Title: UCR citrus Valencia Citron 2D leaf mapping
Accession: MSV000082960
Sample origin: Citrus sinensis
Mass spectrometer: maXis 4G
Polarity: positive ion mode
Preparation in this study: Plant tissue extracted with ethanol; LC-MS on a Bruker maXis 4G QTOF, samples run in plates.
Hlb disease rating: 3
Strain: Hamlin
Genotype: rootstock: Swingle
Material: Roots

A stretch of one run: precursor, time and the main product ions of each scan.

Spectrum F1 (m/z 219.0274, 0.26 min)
- 89.1076[45]
- 99.0465[24]
- 104.0701[205]
- 104.1100[44]
- 111.0329[44]
- 116.0671[59]
- 126.0983[49]
- 129.0491[39]
- 146.9982[28]
- 147.0623[42]
- 160.0982[96]
- 170.0701[68]
- 177.0023[39]
- 190.0011[39]
- 200.0005[31]
- 200.0242[168]
- 202.0600[82]
- 208.0222[39]
- 209.0270[39]
- 219.0274[999]

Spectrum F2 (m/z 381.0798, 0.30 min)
- 85.0300[12]
- 116.0098[12]
- 116.0447[15]
- 116.0704[771]
- 117.0716[43]
- 118.0834[59]
- 128.0748[16]
- 129.0185[34]
- 130.0870[20]
- 157.0152[16]
- 160.0745[13]
- 175.1194[13]
- 188.0585[14]
- 188.0906[18]
- 189.9321[13]
- 206.9594[12]
- 218.0250[17]
- 233.1210[12]
- 241.1503[22]
- 249.0390[21]
- 285.1368[14]
- 287.0553[53]
- 288.0562[20]
- 313.1478[22]
- 365.0707[15]
- 379.0607[12]
- 379.1527[12]
- 381.0800[999]

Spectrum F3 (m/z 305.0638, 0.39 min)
- 84.0829[75]
- 116.0714[555]
- 117.0750[102]
- 129.0322[78]
- 130.0511[202]
- 144.0092[94]
- 144.9900[108]
- 146.0448[70]
- 149.0007[81]
- 153.0025[81]
- 174.0338[70]
- 174.9860[70]
- 177.0264[86]
- 181.9957[73]
- 194.9935[67]
- 212.0239[94]
- 221.0080[167]
- 222.9897[83]
- 224.9759[78]
- 230.0502[73]
- 231.9898[102]
- 234.9004[67]
- 243.0993[67]
- 253.0196[75]
- 259.0998[318]
- 260.0945[129]
- 267.0009[89]
- 305.0632[999]

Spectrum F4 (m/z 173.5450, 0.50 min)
- 84.0466[38]
- 89.9377[66]
- 115.0049[45]
- 117.0204[38]
- 118.0336[57]
- 119.0198[154]
- 128.0098[34]
- 128.0269[109]
- 128.0719[38]
- 128.1085[33]
- 132.0228[33]
- 133.0155[30]
- 137.0282[25]
- 142.9988[65]
- 143.9974[28]
- 145.1092[38]
- 146.0326[29]
- 148.0445[64]
- 149.9821[36]
- 150.0137[32]
- 153.0364[40]
- 158.9965[36]
- 161.0169[26]
- 162.0369[306]
- 162.0930[26]
- 163.1950[48]
- 167.0136[26]
- 171.0415[999]

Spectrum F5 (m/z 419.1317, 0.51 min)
- 85.0274[329]
- 99.0459[114]
- 127.0378[513]
- 141.0233[140]
- 145.0481[592]
- 145.0828[131]
- 161.0294[136]
- 165.0668[131]
- 177.0103[118]
- 185.0095[171]
- 203.0235[298]
- 221.0292[364]
- 232.1935[162]
- 234.9881[263]
- 237.2690[162]
- 239.1065[140]
- 240.0939[145]
- 263.0480[302]
- 264.9341[145]
- 275.0306[193]
- 281.0550[145]
- 286.0071[162]
- 286.0790[438]
- 316.0251[131]
- 320.0115[131]
- 323.0686[149]
- 333.0072[118]
- 409.1028[999]

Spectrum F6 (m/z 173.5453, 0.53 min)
- 84.9612[16]
- 97.0294[38]
- 97.9890[12]
- 108.9606[17]
- 110.9798[16]
- 123.0255[11]
- 124.0294[21]
- 127.0393[12]
- 128.0205[15]
- 145.0005[15]
- 147.0316[16]
- 148.0441[15]
- 150.0146[35]
- 153.0351[13]
- 157.0137[26]
- 161.0132[25]
- 162.0387[202]
- 162.2058[18]
- 163.0384[10]
- 164.0041[12]
- 168.0253[15]
- 170.0430[16]
- 171.0424[999]
- 171.1850[11]
- 172.0391[17]

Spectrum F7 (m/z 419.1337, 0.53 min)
- 81.0348[142]
- 85.0280[493]
- 91.0410[150]
- 97.0309[117]
- 124.9910[122]
- 127.0372[234]
- 145.0497[361]
- 185.0129[125]
- 200.9834[110]
- 203.0233[523]
- 221.0369[179]
- 223.0450[105]
- 234.0662[110]
- 239.0462[85]
- 243.0615[112]
- 263.0460[219]
- 264.0402[100]
- 281.0635[90]
- 286.0827[316]
- 292.0617[90]
- 305.0613[269]
- 323.0664[177]
- 324.0722[97]
- 365.0679[115]
- 382.0627[87]
- 409.1051[999]
- 410.1025[130]
- 419.1396[85]

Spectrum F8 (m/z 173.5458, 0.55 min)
- 87.0437[29]
- 109.1037[21]
- 110.0125[35]
- 111.0758[33]
- 114.9709[21]
- 119.0199[38]
- 127.0358[58]
- 129.0178[41]
- 134.0200[44]
- 136.9903[26]
- 137.0288[25]
- 139.0365[25]
- 143.0265[36]
- 150.0142[49]
- 156.9731[35]
- 157.0428[45]
- 161.0161[97]
- 161.0455[21]
- 162.0386[136]
- 171.0424[999]

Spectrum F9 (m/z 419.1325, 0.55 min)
- 85.0276[381]
- 91.0387[130]
- 97.0280[116]
- 127.0375[365]
- 145.0486[578]
- 152.0508[68]
- 158.9968[100]
- 163.0644[147]
- 172.0137[72]
- 179.0224[72]
- 185.0123[263]
- 188.0196[79]
- 203.0240[495]
- 221.0333[298]
- 234.0596[145]
- 239.0491[87]
- 243.0637[87]
- 263.0462[278]
- 282.0585[81]
- 286.0812[543]
- 305.0611[158]
- 309.0904[72]
- 323.0649[147]
- 341.0720[93]
- 347.0841[72]
- 365.0531[79]
- 409.1030[999]
- 410.1087[199]

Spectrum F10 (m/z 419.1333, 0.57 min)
- 85.0277[209]
- 99.0440[69]
- 109.0268[73]
- 124.9916[98]
- 127.0400[246]
- 143.0028[79]
- 145.0236[50]
- 145.0503[588]
- 146.0557[57]
- 161.0154[55]
- 179.0197[57]
- 185.0115[103]
- 191.0397[57]
- 203.0236[553]
- 221.0374[456]
- 234.0560[223]
- 243.0606[88]
- 245.0368[91]
- 263.0432[165]
- 275.0463[51]
- 286.0828[999]
- 305.0527[136]
- 323.0652[212]
- 332.9377[48]
- 341.0775[91]
- 409.1027[732]
- 410.1031[190]
- 417.1547[50]

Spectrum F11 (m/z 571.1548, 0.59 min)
- 124.9925[83]
- 158.9995[110]
- 178.0140[85]
- 185.0132[252]
- 201.0111[85]
- 203.0233[485]
- 216.0357[120]
- 221.0352[165]
- 239.0446[89]
- 244.9961[71]
- 245.0264[106]
- 261.0281[87]
- 263.0442[353]
- 289.0885[73]
- 305.0047[67]
- 305.0652[881]
- 306.0773[81]
- 308.0990[75]
- 323.0695[256]
- 341.0711[167]
- 365.0719[288]
- 366.0712[79]
- 383.0784[108]
- 409.1074[303]
- 425.0890[95]
- 438.1029[207]
- 467.1087[73]
- 571.1504[999]

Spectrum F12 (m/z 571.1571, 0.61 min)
- 87.0424[72]
- 105.0577[88]
- 145.0483[77]
- 177.0399[85]
- 194.9570[77]
- 203.0227[545]
- 203.0580[88]
- 219.0258[80]
- 221.0315[284]
- 233.0328[95]
- 245.0361[250]
- 248.0508[77]
- 263.0437[284]
- 290.0870[147]
- 303.0731[85]
- 304.9590[80]
- 305.0637[506]
- 306.0658[137]
- 323.0634[372]
- 341.0808[160]
- 357.0800[88]
- 365.0763[235]
- 409.0968[181]
- 410.0991[108]
- 438.1129[139]
- 467.1103[106]
- 547.5416[85]
- 571.1572[999]

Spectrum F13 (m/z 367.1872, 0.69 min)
- 95.0157[16]
- 115.0556[14]
- 130.0582[15]
- 134.0589[15]
- 160.0774[212]
- 161.0473[20]
- 162.0733[16]
- 174.9716[22]
- 180.2284[20]
- 185.0298[19]
- 196.0298[14]
- 205.1340[23]
- 223.0285[27]
- 232.1043[14]
- 246.9580[22]
- 269.0483[14]
- 278.9843[20]
- 297.0144[14]
- 300.2038[22]
- 303.0345[40]
- 314.3246[16]
- 322.1268[114]
- 323.1337[47]
- 337.9878[16]
- 347.1220[23]
- 356.9843[15]
- 365.1286[19]
- 367.1894[999]

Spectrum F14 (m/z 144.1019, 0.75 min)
- 84.9616[123]
- 86.9536[79]
- 102.9740[82]
- 114.9589[38]
- 121.9656[41]
- 122.0211[56]
- 125.9835[97]
- 133.9779[69]
- 144.1040[999]

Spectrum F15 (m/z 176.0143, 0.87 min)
- 90.9477[321]
- 106.9869[945]
- 115.9804[357]
- 120.9569[446]
- 129.0256[607]
- 134.0365[428]
- 138.9555[428]
- 143.9976[428]
- 147.0485[464]
- 150.0137[999]
- 156.9629[642]
- 157.9934[696]
- 159.0590[749]
- 163.9583[517]
- 165.0128[392]
- 170.9693[571]
- 176.0110[357]

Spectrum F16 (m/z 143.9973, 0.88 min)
- 83.0111[294]
- 84.9573[999]
- 102.9699[490]
- 116.9724[529]
- 120.0276[607]
- 120.9826[411]
- 125.9807[607]
- 127.0749[705]
- 134.0969[235]
- 143.9955[921]

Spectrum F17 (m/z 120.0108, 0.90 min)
- 85.0654[114]
- 96.9680[96]
- 96.9969[123]
- 108.0162[50]
- 120.0112[999]

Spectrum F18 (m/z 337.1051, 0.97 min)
- 134.0520[75]
- 137.0223[39]
- 143.0861[58]
- 147.0255[68]
- 155.0435[45]
- 156.0423[70]
- 175.1024[45]
- 198.0126[77]
- 208.0683[35]
- 211.8846[35]
- 215.9332[43]
- 247.0472[39]
- 258.0174[54]
- 258.0917[39]
- 258.8958[31]
- 259.0936[33]
- 260.8942[46]
- 261.1010[58]
- 269.0074[35]
- 270.9258[46]
- 271.9489[64]
- 300.0104[39]
- 301.8357[41]
- 310.9156[46]
- 314.8549[41]
- 332.8648[31]
- 335.0970[77]
- 337.1074[999]

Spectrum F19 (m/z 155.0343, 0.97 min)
- 108.9579[42]
- 124.9670[123]
- 126.9928[93]
- 131.9765[231]
- 133.9837[309]
- 137.0256[374]
- 138.0288[77]
- 139.0406[127]
- 142.9622[62]
- 142.9856[262]
- 143.0901[50]
- 143.1505[73]
- 155.0323[999]

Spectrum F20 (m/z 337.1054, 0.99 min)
- 121.0304[43]
- 155.0192[55]
- 166.8712[84]
- 168.0066[64]
- 186.9672[52]
- 218.9495[113]
- 220.9605[49]
- 236.0722[58]
- 246.0805[84]
- 256.2632[40]
- 265.0793[72]
- 276.9334[61]
- 278.9283[66]
- 294.9270[118]
- 300.9233[81]
- 306.9318[84]
- 308.0959[38]
- 309.9011[40]
- 310.9200[72]
- 314.2292[49]
- 316.8902[35]
- 319.9367[40]
- 320.0496[49]
- 330.9220[64]
- 337.1084[999]

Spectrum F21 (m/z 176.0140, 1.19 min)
- 126.9572[512]
- 132.0026[585]
- 139.9470[634]
- 150.0134[999]
- 150.0286[829]
- 152.9546[414]
- 156.9780[585]
- 157.9716[853]
- 157.9924[536]
- 158.0618[439]
- 158.9608[609]
- 172.9681[561]
- 176.0148[902]

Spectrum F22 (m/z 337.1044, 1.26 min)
- 81.0656[57]
- 87.0569[70]
- 109.0602[83]
- 143.1049[73]
- 147.0448[293]
- 149.1360[63]
- 156.0677[63]
- 163.1434[80]
- 181.0325[133]
- 183.0686[57]
- 197.0466[97]
- 197.0745[83]
- 205.0961[113]
- 222.0513[110]
- 230.0925[57]
- 248.1336[97]
- 265.0766[73]
- 274.0686[103]
- 276.9023[83]
- 288.0056[67]
- 291.1474[67]
- 294.9217[120]
- 303.1270[57]
- 312.9366[146]
- 314.9261[87]
- 319.0845[63]
- 323.8701[130]
- 337.1080[999]

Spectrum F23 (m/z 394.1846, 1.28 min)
- 86.0588[44]
- 97.0234[29]
- 128.1060[46]
- 146.0946[65]
- 147.0447[56]
- 151.0777[35]
- 174.9752[31]
- 175.0635[84]
- 188.1033[45]
- 190.0868[31]
- 232.0955[107]
- 234.0774[704]
- 235.0847[41]
- 236.0745[34]
- 248.1241[79]
- 248.1493[34]
- 285.0065[33]
- 290.1324[69]
- 291.1466[47]
- 308.1474[707]
- 309.1395[56]
- 309.1785[69]
- 310.1765[30]
- 343.8239[31]
- 349.0634[37]
- 391.4671[31]
- 392.0380[29]
- 394.1820[999]

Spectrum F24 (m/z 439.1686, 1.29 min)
- 85.0312[42]
- 145.0482[44]
- 147.0436[196]
- 148.0746[130]
- 155.0623[44]
- 160.0772[548]
- 189.0474[60]
- 190.0869[58]
- 202.0835[55]
- 221.0726[41]
- 223.0844[41]
- 231.0509[53]
- 243.0201[50]
- 267.0026[61]
- 279.0008[50]
- 287.0062[53]
- 289.0524[53]
- 310.0991[70]
- 361.0178[42]
- 364.1294[50]
- 365.0622[44]
- 368.8702[50]
- 371.2845[42]
- 378.0672[51]
- 382.9742[51]
- 397.0949[50]
- 414.0540[67]
- 439.1707[999]

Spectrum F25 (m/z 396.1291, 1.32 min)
- 84.0816[23]
- 96.0570[19]
- 99.0444[28]
- 128.1052[52]
- 145.0506[43]
- 145.9528[19]
- 146.0594[20]
- 146.1163[44]
- 147.0428[66]
- 161.0222[19]
- 175.0647[33]
- 185.1564[23]
- 189.0761[36]
- 221.1330[23]
- 232.0963[74]
- 234.0774[936]
- 235.0727[83]
- 248.1491[46]
- 290.1606[166]
- 291.1590[26]
- 308.1703[749]
- 309.1747[150]
- 310.1756[58]
- 344.0437[19]
- 379.0541[25]
- 394.1492[140]
- 394.2073[999]
- 396.1298[312]

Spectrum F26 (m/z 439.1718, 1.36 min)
- 85.0271[29]
- 109.0272[26]
- 117.0563[26]
- 127.0399[43]
- 130.0694[21]
- 131.0648[25]
- 146.0623[26]
- 147.0428[29]
- 148.0420[23]
- 148.0765[255]
- 149.0794[22]
- 160.0752[548]
- 161.0812[122]
- 173.0820[24]
- 190.0889[54]
- 191.1196[94]
- 202.0916[93]
- 205.0984[29]
- 245.0347[20]
- 281.1287[21]
- 310.1342[34]
- 364.1407[57]
- 391.0523[22]
- 392.0565[20]
- 395.1827[49]
- 396.1983[23]
- 437.1983[22]
- 439.1719[999]

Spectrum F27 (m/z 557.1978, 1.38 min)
- 84.0448[11]
- 118.0709[11]
- 119.0504[16]
- 127.0408[19]
- 132.0818[26]
- 143.0728[16]
- 144.0811[35]
- 146.0593[213]
- 147.0428[185]
- 159.0939[64]
- 170.0625[32]
- 187.9639[12]
- 188.0715[879]
- 189.0756[81]
- 205.0974[999]
- 206.0998[114]
- 257.0375[11]
- 349.1529[12]
- 366.0803[12]
- 369.0501[15]
- 376.0616[16]
- 378.0427[21]
- 380.1035[13]
- 412.0471[12]
- 413.0436[19]
- 437.0550[11]
- 457.0974[19]
- 555.1180[11]

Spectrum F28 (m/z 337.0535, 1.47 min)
- 85.0255[34]
- 119.0523[76]
- 124.0215[37]
- 147.0446[650]
- 148.0481[70]
- 158.0627[47]
- 159.0508[34]
- 159.1108[33]
- 161.0831[39]
- 173.0584[33]
- 174.0561[45]
- 175.0035[34]
- 191.0488[76]
- 204.0076[65]
- 210.0598[50]
- 215.0203[44]
- 221.0312[78]
- 236.1057[45]
- 248.1311[81]
- 267.0399[34]
- 296.0440[36]
- 310.0711[44]
- 312.0367[31]
- 312.0942[44]
- 319.1122[39]
- 320.1520[51]
- 321.0944[34]
- 337.0532[999]

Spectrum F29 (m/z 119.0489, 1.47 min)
- 78.9857[159]
- 91.0577[127]
- 116.0319[79]
- 119.0485[999]

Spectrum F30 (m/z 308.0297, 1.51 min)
- 86.0296[110]
- 86.0590[106]
- 105.0686[110]
- 147.0446[200]
- 147.0795[102]
- 148.0304[102]
- 171.0839[102]
- 174.9693[114]
- 179.0801[102]
- 182.0864[121]
- 188.0724[282]
- 192.9749[125]
- 199.0373[118]
- 200.0540[102]
- 211.9690[129]
- 218.0830[157]
- 219.0867[110]
- 230.0868[106]
- 246.1137[572]
- 247.9803[106]
- 254.9929[118]
- 263.0888[157]
- 266.9953[125]
- 283.9149[157]
- 285.0166[157]
- 288.1361[129]
- 302.9891[172]
- 306.1359[999]

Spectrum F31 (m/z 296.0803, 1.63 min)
- 98.9747[23]
- 105.0321[66]
- 110.9787[44]
- 124.9906[23]
- 143.0004[42]
- 155.0014[27]
- 158.9973[44]
- 161.0167[64]
- 163.0400[999]
- 164.0433[115]
- 170.0236[24]
- 195.0120[25]
- 200.0341[46]
- 203.0192[45]
- 205.0500[30]
- 219.0184[101]
- 237.0273[91]
- 255.0160[24]
- 255.0467[70]
- 256.0288[28]
- 264.0607[125]
- 273.0643[843]
- 274.0647[73]
- 279.0120[36]
- 282.0681[44]
- 285.0741[43]
- 287.0412[22]
- 291.0343[43]

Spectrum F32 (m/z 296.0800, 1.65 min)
- 85.0266[45]
- 105.0338[639]
- 128.9909[53]
- 135.0437[56]
- 157.0963[45]
- 159.0003[81]
- 161.0116[100]
- 163.0399[999]
- 164.0449[113]
- 167.0239[52]
- 175.0300[43]
- 203.0191[71]
- 206.0561[46]
- 219.0189[141]
- 237.0348[64]
- 244.8217[50]
- 249.0859[64]
- 256.0571[49]
- 264.0623[162]
- 269.0345[61]
- 273.0255[46]
- 273.0633[936]
- 274.0667[74]
- 279.0504[52]
- 285.0784[46]
- 291.0395[119]
- 294.0681[47]
- 294.1646[50]

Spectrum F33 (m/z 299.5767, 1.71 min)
- 85.0309[102]
- 172.9959[84]
- 178.0296[102]
- 185.0129[58]
- 192.8743[58]
- 193.0497[897]
- 194.0507[115]
- 200.9898[65]
- 205.0131[58]
- 215.9734[82]
- 217.0327[76]
- 219.0202[121]
- 220.0256[65]
- 220.9940[58]
- 238.0160[59]
- 264.9828[72]
- 267.0172[89]
- 267.9724[85]
- 270.0408[69]
- 279.0155[69]
- 279.0633[999]
- 279.7338[82]
- 281.0546[59]
- 285.0283[82]
- 286.0761[72]
- 288.0701[115]
- 296.0445[59]
- 297.0807[69]

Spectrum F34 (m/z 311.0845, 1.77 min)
- 85.0281[101]
- 86.0942[97]
- 120.0508[124]
- 134.9959[93]
- 145.0287[108]
- 155.0510[112]
- 183.0851[128]
- 185.0225[155]
- 188.0691[120]
- 189.9842[97]
- 193.0441[240]
- 201.0043[108]
- 204.1046[93]
- 219.0182[260]
- 219.0628[108]
- 223.0103[163]
- 233.9810[97]
- 237.0280[155]
- 248.9471[124]
- 279.0653[999]
- 280.0602[213]
- 288.0670[325]
- 291.0704[120]
- 292.0947[97]
- 293.1512[112]
- 295.9079[128]
- 309.0231[101]
- 309.1275[155]

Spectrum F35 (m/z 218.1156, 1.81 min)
- 86.0951[27]
- 93.0714[13]
- 112.0408[25]
- 116.0332[26]
- 119.0852[10]
- 133.1016[13]
- 141.0691[12]
- 144.9796[10]
- 154.0857[14]
- 158.9991[10]
- 159.0687[31]
- 172.0966[287]
- 173.0856[73]
- 173.1320[11]
- 174.0926[117]
- 175.0688[13]
- 175.0992[43]
- 176.9313[14]
- 183.0712[13]
- 185.0489[17]
- 193.0648[14]
- 197.0552[14]
- 198.9333[12]
- 199.0472[12]
- 200.0924[75]
- 204.0569[13]
- 206.0535[19]
- 218.1180[999]

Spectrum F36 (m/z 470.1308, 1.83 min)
- 148.0770[319]
- 160.0768[753]
- 161.1331[177]
- 163.0417[260]
- 165.0847[97]
- 173.0043[146]
- 175.0395[111]
- 176.0706[700]
- 182.0446[142]
- 207.0534[562]
- 208.0502[243]
- 222.0751[899]
- 223.0679[212]
- 287.0489[146]
- 289.0619[149]
- 350.0941[101]
- 360.0506[121]
- 384.1270[364]
- 385.1364[104]
- 403.0731[101]
- 423.1859[219]
- 424.1972[132]
- 436.1577[156]
- 461.7087[104]
- 467.1118[114]
- 467.1967[999]
- 468.1531[128]
- 468.2124[364]

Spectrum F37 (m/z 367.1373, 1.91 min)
- 136.0412[63]
- 160.0954[146]
- 175.0414[148]
- 175.1125[57]
- 181.0507[59]
- 187.0879[63]
- 187.1159[373]
- 203.0294[57]
- 203.0770[70]
- 204.0703[92]
- 205.0239[65]
- 205.1240[364]
- 206.0486[87]
- 207.0659[181]
- 208.0698[59]
- 217.0732[65]
- 219.0165[57]
- 230.0941[65]
- 240.0481[83]
- 244.0273[85]
- 247.0243[63]
- 263.1245[65]
- 275.0617[94]
- 330.1552[79]
- 331.0985[61]
- 351.1044[83]
- 365.1252[76]
- 367.1395[999]

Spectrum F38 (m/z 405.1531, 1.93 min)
- 147.0484[131]
- 156.9735[142]
- 174.0555[258]
- 175.0297[115]
- 177.0530[111]
- 178.0141[123]
- 181.0846[131]
- 185.0946[108]
- 186.0563[146]
- 200.1083[111]
- 207.0576[115]
- 219.0581[177]
- 228.1057[661]
- 229.1056[288]
- 237.0254[146]
- 241.1424[115]
- 246.0751[799]
- 246.1151[434]
- 276.1794[119]
- 283.1277[169]
- 285.0894[127]
- 301.0680[123]
- 301.1377[108]
- 302.0793[184]
- 355.0723[181]
- 403.1064[111]
- 403.1513[108]
- 405.1503[999]

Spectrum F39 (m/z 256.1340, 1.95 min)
- 141.0723[58]
- 171.0814[49]
- 172.0798[170]
- 175.1136[52]
- 177.0003[47]
- 202.0891[84]
- 205.0470[114]
- 212.0246[52]
- 212.0732[99]
- 216.9233[50]
- 219.0722[49]
- 219.1918[47]
- 223.0994[62]
- 224.1037[120]
- 226.0869[409]
- 227.0873[149]
- 229.0469[125]
- 234.9460[99]
- 236.0957[134]
- 241.1105[56]
- 243.0193[63]
- 244.0785[108]
- 245.1127[56]
- 246.1110[56]
- 249.0552[49]
- 252.0994[62]
- 252.9505[110]
- 256.1366[999]

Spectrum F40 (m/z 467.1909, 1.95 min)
- 81.0697[20]
- 147.1100[22]
- 161.1328[43]
- 162.1347[24]
- 175.0411[27]
- 227.0669[24]
- 245.0738[45]
- 247.1088[26]
- 249.0655[22]
- 249.1046[26]
- 250.1223[31]
- 257.0810[21]
- 265.0387[22]
- 270.8509[26]
- 280.1339[21]
- 289.0554[416]
- 290.0523[62]
- 297.0934[22]
- 306.1203[42]
- 336.0164[21]
- 337.1780[29]
- 379.8526[27]
- 423.1971[43]
- 457.1723[20]
- 464.0915[28]
- 465.0862[21]
- 465.1776[23]
- 467.1883[999]

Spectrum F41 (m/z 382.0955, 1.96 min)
- 122.0223[26]
- 150.0546[30]
- 190.0341[30]
- 191.0342[117]
- 201.1213[36]
- 203.0351[141]
- 203.0691[48]
- 204.0282[23]
- 208.1063[34]
- 218.7607[27]
- 219.0660[999]
- 220.0691[179]
- 224.1297[24]
- 241.0446[29]
- 243.0678[34]
- 245.0885[24]
- 245.1534[31]
- 261.0779[735]
- 262.0781[131]
- 267.1662[21]
- 273.1601[25]
- 333.0656[24]
- 334.8967[23]
- 353.0882[32]
- 361.1332[23]
- 365.1201[28]
- 365.2033[23]
- 382.0977[416]

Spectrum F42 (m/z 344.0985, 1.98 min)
- 86.0228[18]
- 106.0709[29]
- 133.9859[18]
- 134.0603[999]
- 135.0619[122]
- 142.0827[18]
- 157.0688[20]
- 167.0787[27]
- 171.0415[15]
- 176.9894[22]
- 180.0630[20]
- 199.1480[17]
- 201.0765[18]
- 202.9825[18]
- 207.0616[22]
- 217.0820[16]
- 218.0321[19]
- 222.1308[17]
- 233.1650[18]
- 234.9843[17]
- 245.0149[17]
- 260.0301[17]
- 270.0696[19]
- 298.0916[17]
- 320.9833[16]
- 333.0576[17]
- 342.3643[20]
- 344.0962[142]

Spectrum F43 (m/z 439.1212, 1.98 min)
- 87.0096[44]
- 128.9172[42]
- 163.0632[71]
- 175.0397[98]
- 184.0961[44]
- 193.0523[73]
- 200.0392[60]
- 203.0480[146]
- 203.1799[130]
- 219.0668[46]
- 221.1938[57]
- 222.1941[114]
- 241.0464[46]
- 258.1036[64]
- 259.0569[999]
- 260.0646[134]
- 261.0667[43]
- 276.1189[136]
- 277.0701[46]
- 350.0364[47]
- 387.0775[47]
- 421.1163[85]
- 422.1156[77]
- 424.1606[55]
- 437.1131[54]
- 437.1839[75]
- 437.2372[72]
- 439.1187[925]

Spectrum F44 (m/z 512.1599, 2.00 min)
- 159.0438[46]
- 173.0618[13]
- 175.0388[87]
- 187.0384[50]
- 187.0747[23]
- 201.0574[14]
- 207.0603[11]
- 208.0608[21]
- 209.0639[10]
- 214.0625[13]
- 229.0867[999]
- 230.0912[125]
- 231.0933[11]
- 253.0884[11]
- 391.1386[182]
- 392.1404[23]
- 393.1502[16]
- 510.1917[16]
- 512.1596[42]

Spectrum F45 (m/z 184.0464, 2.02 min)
- 97.9715[66]
- 113.9649[151]
- 115.9825[210]
- 119.0179[155]
- 131.9734[173]
- 141.9614[129]
- 142.9586[77]
- 143.0697[59]
- 156.9689[100]
- 159.9415[66]
- 159.9700[999]
- 160.9719[103]
- 162.0084[70]
- 163.0404[100]
- 165.1304[63]
- 172.9666[125]
- 177.9796[335]
- 184.0458[122]

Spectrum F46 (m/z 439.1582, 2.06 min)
- 87.0435[97]
- 133.0503[97]
- 146.0666[121]
- 147.1204[97]
- 159.0299[111]
- 173.0590[187]
- 175.1565[128]
- 179.0006[111]
- 180.0600[142]
- 187.0334[190]
- 192.0671[646]
- 193.0475[487]
- 198.9908[104]
- 204.0684[280]
- 212.1077[225]
- 258.1171[211]
- 260.1301[128]
- 276.1241[560]
- 277.1316[131]
- 311.0553[100]
- 312.1037[114]
- 336.0855[107]
- 363.0929[104]
- 419.1092[111]
- 421.1402[308]
- 437.1103[183]
- 437.1600[287]
- 439.1569[999]

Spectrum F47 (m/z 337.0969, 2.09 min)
- 98.9644[491]
- 135.0475[524]
- 147.0166[573]
- 147.0420[852]
- 158.0622[491]
- 170.9966[623]
- 175.0444[573]
- 179.0168[475]
- 188.0840[671]
- 205.0381[491]
- 207.0405[573]
- 207.0689[999]
- 215.1273[491]
- 230.1146[491]
- 232.1047[671]
- 237.0318[688]
- 256.0656[704]
- 270.1724[491]
- 276.9339[590]
- 279.0387[491]
- 282.0212[655]
- 289.0671[769]
- 294.9278[852]
- 303.1002[655]
- 312.3255[639]
- 312.9238[590]
- 316.1143[541]
- 335.1437[671]

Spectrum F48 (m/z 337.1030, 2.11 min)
- 119.0852[94]
- 127.0331[113]
- 145.0477[98]
- 147.0397[105]
- 161.0230[124]
- 177.0094[102]
- 183.1042[98]
- 185.0605[94]
- 194.0450[94]
- 201.1239[109]
- 204.0444[116]
- 207.0613[258]
- 216.0910[94]
- 221.0506[94]
- 233.0822[98]
- 241.0208[105]
- 241.2541[109]
- 243.0416[120]
- 244.1333[174]
- 249.0764[134]
- 256.0698[98]
- 261.1289[116]
- 263.0771[131]
- 285.0735[109]
- 290.0869[116]
- 294.9201[109]
- 300.6886[134]
- 337.1017[999]

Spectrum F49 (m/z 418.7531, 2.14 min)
- 86.0975[74]
- 129.1021[125]
- 147.0460[61]
- 173.1270[106]
- 191.1774[61]
- 192.1102[80]
- 197.0209[65]
- 199.0179[68]
- 219.1100[93]
- 219.1342[199]
- 219.1601[63]
- 229.0800[87]
- 242.1545[165]
- 252.1539[61]
- 259.0945[68]
- 266.1626[144]
- 270.1423[120]
- 280.1238[68]
- 294.0657[91]
- 295.0886[135]
- 375.1779[70]
- 381.2369[182]
- 383.1454[63]
- 386.1223[87]
- 390.2290[65]
- 407.2531[108]
- 417.1175[74]
- 418.7572[999]

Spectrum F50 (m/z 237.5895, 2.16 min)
- 127.0325[282]
- 128.0593[12]
- 131.0503[17]
- 147.0436[12]
- 175.0405[171]
- 176.0441[20]
- 186.1062[253]
- 187.0389[138]
- 187.1104[19]
- 203.0710[999]
- 204.0732[146]
- 215.0729[12]
- 230.0969[424]
- 231.0990[53]
- 232.0906[28]

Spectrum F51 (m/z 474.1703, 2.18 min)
- 126.0243[84]
- 127.0325[249]
- 175.0395[23]
- 177.0556[12]
- 185.0990[627]
- 186.1049[171]
- 187.0433[13]
- 187.0977[42]
- 203.0719[168]
- 204.0738[21]
- 223.0620[14]
- 230.0968[37]
- 245.0814[39]
- 371.1092[26]
- 430.0895[13]
- 430.1801[999]
- 431.1829[215]
- 432.1840[60]
- 474.1698[901]
